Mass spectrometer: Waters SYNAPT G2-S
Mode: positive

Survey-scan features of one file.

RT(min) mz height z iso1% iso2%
0.92 171.143 1.9e2 - - -
0.92 116.971 1.2e2 - - -
0.92 162.930 1.1e2 - - -
0.92 199.172 9.5e1 - - -
0.92 131.962 7.9e1 - - -
0.93 307.847 2.6e2 - - -
0.93 186.891 1.8e2 - - -
0.93 136.056 1.7e2 - - -
0.93 173.920 1.2e2 - - -
0.93 131.997 1.1e2 - - -
0.95 125.980 4.5e2 - - -
0.95 184.876 3.6e2 - - -
0.95 102.008 3.1e2 - - -
0.95 219.888 2.5e2 - - -
0.95 68.979 2.4e2 - - -
0.95 134.936 1.8e2 - - -
0.95 264.884 1.8e2 - - -
0.95 262.850 1.2e2 - - -
0.95 145.029 1.0e2 - - -
0.95 154.960 9.9e1 - - -
0.95 110.972 8.6e1 - - -
0.96 98.966 3.3e2 - - -
0.96 114.964 2.7e2 - - -
0.96 66.016 2.1e2 - - -
0.96 136.915 2.1e2 - - -
0.96 96.968 1.8e2 - - -
0.96 111.005 1.6e2 - - -
0.96 151.916 1.6e2 - - -
0.96 192.930 1.5e2 - - -
0.98 198.931 4.2e2 - - -
0.98 201.877 3.0e2 - - -
0.98 247.881 2.5e2 - - -
0.98 161.005 2.4e2 - - -
0.98 197.119 1.6e2 - - -
0.98 347.803 1.2e2 - - -
0.98 156.882 9.9e1 - - -
0.99 161.971 1.9e2 - - -
0.99 187.915 1.8e2 - - -
0.99 170.920 1.6e2 - - -
1.01 82.010 3.0e2 - - -
